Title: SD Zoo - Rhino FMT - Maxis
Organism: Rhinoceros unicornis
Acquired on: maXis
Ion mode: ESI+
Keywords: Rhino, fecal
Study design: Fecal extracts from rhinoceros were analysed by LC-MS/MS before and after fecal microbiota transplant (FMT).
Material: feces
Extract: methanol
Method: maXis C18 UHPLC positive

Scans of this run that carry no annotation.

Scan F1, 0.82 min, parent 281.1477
strong (>30%): 136.062
medium (5-30%): 91.054 123.079 145.072 166.068 169.135
weak (<5%): 84.081 108.054 109.052 112.049 116.000 116.070 119.040 123.042 134.094 137.062 141.105 149.043 149.071 234.093 238.108 279.094 281.151

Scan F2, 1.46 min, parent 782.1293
strong (>30%): 144.081
medium (5-30%): 145.084 161.108 622.030
weak (<5%): 157.086 623.045

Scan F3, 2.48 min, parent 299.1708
strong (>30%): 299.172
medium (5-30%): 89.059 109.075 110.071 110.098 136.085 154.098 164.080 171.118 181.105 182.096
weak (<5%): 71.086 112.054 129.103 134.098 175.033 196.131 256.104

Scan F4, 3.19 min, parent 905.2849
strong (>30%): 905.285
weak (<5%): 149.061 262.093 550.166 903.258

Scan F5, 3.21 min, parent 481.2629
strong (>30%): 481.264
medium (5-30%): 156.077
weak (<5%): 70.064 110.071 127.050 130.064 131.052 138.066 140.070 158.087 159.090 164.071 172.081 173.061 176.034 222.115 237.105 239.122 241.100 248.052 251.118 253.086 272.185 279.129 283.098 285.119 289.099 295.113 316.190 321.005 344.175 363.197 365.124 433.161 464.277 479.240

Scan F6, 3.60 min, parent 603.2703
strong (>30%): 245.071 263.081 415.164
medium (5-30%): 227.060 264.086 416.170 433.174
weak (<5%): 246.073 281.090 417.168

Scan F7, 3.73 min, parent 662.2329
strong (>30%): 295.098
medium (5-30%): 267.103 296.101 313.108
weak (<5%): 249.092 253.087 268.106 285.114 297.104 314.111

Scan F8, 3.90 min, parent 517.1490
strong (>30%): 333.064 473.160 514.268 517.148
medium (5-30%): 84.079 151.069 255.112 334.064 437.263 474.152 499.232 514.766 515.222 515.279
weak (<5%): 135.120 146.063 147.082 150.071 175.077 175.110 197.083 199.071 213.097 229.080 233.158 245.086 256.065 278.091 313.123 315.107 330.151 375.116 397.143 423.122 461.149 501.230

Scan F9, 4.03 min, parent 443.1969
strong (>30%): 241.076 259.086 277.096
medium (5-30%): 160.097 223.066 242.078 260.090 278.100 295.109 302.200 443.199
weak (<5%): 86.099 101.060 142.087 145.030 145.102 167.038 177.054 185.049 203.061 237.106 243.080 258.170 266.175 372.242 424.275 426.288 441.247 441.294

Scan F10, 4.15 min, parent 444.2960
strong (>30%): 142.087 160.098
medium (5-30%): 97.066 100.076 101.059 136.061 145.028 161.101 177.056 181.090 195.138 211.133 212.164 230.176 237.105 258.172 259.173 332.211 372.234 426.290 444.297
weak (<5%): 81.072 107.083 119.088 123.081 130.125 147.082 147.114 197.101 206.110 260.190 266.174 302.195 314.195 383.178 403.084

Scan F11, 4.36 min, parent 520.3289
strong (>30%): 520.330
weak (<5%): 101.060 119.085 123.043 137.062 145.101 153.055 169.091 193.110 197.081 206.125 220.131 221.124 234.115 241.071 251.129 251.159 255.096 260.162 265.114 291.127 340.122 346.207 349.198 366.241 377.225 384.255 402.266 403.268 420.273 421.283 462.098 477.122 501.285 517.294 518.313

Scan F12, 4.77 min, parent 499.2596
strong (>30%): 269.107 287.118 305.129
medium (5-30%): 251.097 288.121 306.132 323.142 499.259
weak (<5%): 257.106 267.120 270.111 307.134 331.081 386.274 404.281

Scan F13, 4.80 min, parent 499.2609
strong (>30%): 269.108 287.119 305.129
medium (5-30%): 237.112 251.102 270.112 288.121 306.132 323.140 331.085 499.260
weak (<5%): 81.071 107.085 123.043 123.083 181.087 195.099 213.082 223.142 231.092 240.075 249.111 267.126 271.107 295.155 301.177 309.167 368.264 386.270 404.286 409.230 496.271 496.313 497.228 497.267 497.299

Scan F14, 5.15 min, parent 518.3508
strong (>30%): 500.338 518.349
medium (5-30%): 123.041 501.346 515.254 515.285 516.336
weak (<5%): 81.071 109.098 135.080 137.066 137.100 151.078 159.122 171.117 183.065 195.114 197.081 237.112 251.097 259.100 271.127 275.191 293.140 304.204 385.202 500.289

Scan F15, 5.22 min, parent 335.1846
strong (>30%): 335.185
medium (5-30%): 107.087 123.081 135.099 197.133 231.136 232.218 255.108 301.172 316.264 333.184 333.213

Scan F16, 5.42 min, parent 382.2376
strong (>30%): 210.223 228.233
medium (5-30%): 84.083 155.008 211.226 229.239 308.203
weak (<5%): 135.079 139.007 209.078 237.108 315.152 333.159 363.182 364.223 380.256 382.237

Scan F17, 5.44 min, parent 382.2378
strong (>30%): 210.225 228.233
medium (5-30%): 84.082 98.985 137.058 147.121 155.010 211.227 237.111 297.137 315.147 323.110 333.148
weak (<5%): 174.097 243.059 285.124 316.155 380.262 382.243

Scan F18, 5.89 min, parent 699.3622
strong (>30%): 699.366
medium (5-30%): 123.044 181.088 197.071 223.096 237.112 307.147 347.174 437.195 537.306 697.447 697.487
weak (<5%): 97.066 139.074 189.130 281.135 351.178 385.188 395.212 554.259 561.216

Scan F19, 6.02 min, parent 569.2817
strong (>30%): 569.284
medium (5-30%): 121.063 165.052 187.148 203.029 211.095 223.093 237.112 257.127 277.149 283.111 290.116 299.261 311.157 351.187 509.261 510.264 538.261 540.254 567.269 567.363
weak (<5%): 97.065 122.073 149.097 155.113 157.018 267.120 299.117 371.267 481.247

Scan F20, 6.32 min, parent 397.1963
strong (>30%): 91.056 119.086 121.102 133.104 143.105 179.068 237.112 249.115 251.124 311.193 357.153

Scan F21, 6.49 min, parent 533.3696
strong (>30%): 533.370
medium (5-30%): 123.044 123.081 137.061 197.081 211.098 531.319 531.374
weak (<5%): 89.061 195.101 347.220 385.178 461.185 461.222 531.277

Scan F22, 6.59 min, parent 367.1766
strong (>30%): 365.271
medium (5-30%): 347.263 348.271
weak (<5%): 121.063 123.083 137.060 151.078 152.087 165.094 177.135 183.062 194.134 208.148 237.110 337.077 365.133 365.198

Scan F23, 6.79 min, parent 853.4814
strong (>30%): 853.478
weak (<5%): 175.114 195.105 209.082 251.128 399.197 851.415

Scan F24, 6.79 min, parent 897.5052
strong (>30%): 897.509
weak (<5%): 109.068 165.057 179.068 295.162 349.179 893.503 894.564

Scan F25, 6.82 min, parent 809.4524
strong (>30%): 809.451
medium (5-30%): 89.061 133.089 181.086 237.111 279.139 411.221
weak (<5%): 137.061 353.196

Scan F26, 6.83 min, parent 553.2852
strong (>30%): 551.271 553.286
medium (5-30%): 523.274 524.280 551.328
weak (<5%): 121.067 123.045 137.060 195.100 221.117 237.111 239.124 251.124 311.149 423.211 423.263 435.219 449.238 450.235 451.226 452.263 453.276 465.232 479.245 480.253 494.234 495.274 496.278 507.242 520.249 521.262 522.270 525.288 526.298 535.278 551.659

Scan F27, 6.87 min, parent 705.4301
strong (>30%): 705.428
weak (<5%): 89.062 121.069 123.042 133.089 135.077 137.060 144.048 149.098 159.123 165.089 166.090 177.113 188.108 197.079 209.080 210.120 237.110 247.208 255.126 269.139 291.235 347.159 364.184 407.206 411.218 431.200 451.237 495.263 551.341 621.163 702.414 702.456 702.929 703.384 703.447

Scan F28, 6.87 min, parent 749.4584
strong (>30%): 749.457
medium (5-30%): 133.086 747.459
weak (<5%): 87.045 121.065 144.081 149.134 166.091 171.071 177.113 193.083 247.166 247.207 291.232 315.190 324.159 371.163 383.208 407.209 423.213 613.329 746.441 746.933

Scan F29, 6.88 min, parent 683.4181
strong (>30%): 683.416
weak (<5%): 80.057 85.101 89.063 121.065 123.044 133.089 135.079 135.116 137.059 144.079 177.088 177.113 193.089 209.081 225.130 247.208 255.124 283.118 291.240 324.229 353.209 383.203 393.231 407.210 409.185 451.229 495.285 551.316 621.386 625.356 680.400 680.908 681.281 681.420 681.488

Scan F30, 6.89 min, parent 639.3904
strong (>30%): 639.390
weak (<5%): 89.060 102.069 121.067 123.043 124.082 133.086 163.114 173.092 177.114 193.088 193.128 195.101 197.080 235.134 247.208 251.093 291.234 295.155 305.147 309.136 333.207 339.140 351.173 365.198 407.209 419.202 451.230 452.242 471.262 495.267 496.260 596.320 636.380 636.881 637.398

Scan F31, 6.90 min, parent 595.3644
strong (>30%): 595.362
weak (<5%): 71.087 85.104 89.062 102.070 121.065 123.043 133.089 137.059 144.078 147.083 163.119 165.095 177.116 181.086 186.131 209.081 211.092 218.123 221.140 237.110 239.024 247.207 269.135 274.237 287.153 291.238 293.134 363.179 407.209 451.233 592.351 592.402 593.300 593.338 593.382

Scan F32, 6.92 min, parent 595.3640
strong (>30%): 595.364
weak (<5%): 89.062 111.043 122.073 123.045 133.090 136.052 147.086 207.100 223.098 237.112 247.218 263.128 287.181 293.139 295.156 309.170 311.154 323.149 335.188 371.175 449.233 495.262 532.290 592.359 592.843 593.332 593.370 593.449

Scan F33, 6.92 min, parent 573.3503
strong (>30%): 573.349
medium (5-30%): 570.343
weak (<5%): 89.062 113.062 121.067 123.043 133.089 137.058 159.119 165.090 173.134 177.112 179.073 179.108 181.086 195.103 209.080 211.095 215.062 237.110 247.211 255.126 267.116 291.238 293.138 295.155 296.158 309.173 357.233 397.207 399.254 495.264 570.295 570.835 571.272 571.394

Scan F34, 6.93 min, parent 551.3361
strong (>30%): 551.338
medium (5-30%): 133.088
weak (<5%): 121.068 123.042 123.081 147.084 147.122 166.092 169.044 181.084 191.073 197.086 211.094 221.146 247.209 291.157 291.237 293.160 295.119 305.148 423.257 451.244 509.265 522.269 523.279 524.288 525.291 533.363 548.325 548.830 549.293 549.357

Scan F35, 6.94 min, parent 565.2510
strong (>30%): 565.253
weak (<5%): 211.100 492.220 493.264 494.273 506.237 507.228 521.262 522.231 529.318 536.211 537.258 538.258 550.234 563.335

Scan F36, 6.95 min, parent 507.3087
strong (>30%): 507.310
weak (<5%): 97.067 121.063 121.103 123.045 140.084 165.094 176.121 223.096 331.170 335.185 339.292 451.232 505.303 505.354

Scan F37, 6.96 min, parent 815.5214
strong (>30%): 815.522
weak (<5%): 181.083 237.115 345.244 813.519

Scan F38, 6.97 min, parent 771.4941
strong (>30%): 771.495
weak (<5%): 769.459

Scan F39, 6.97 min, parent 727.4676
strong (>30%): 727.468
weak (<5%): 193.086 345.240 725.469

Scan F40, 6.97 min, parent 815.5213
strong (>30%): 815.522
weak (<5%): 813.499
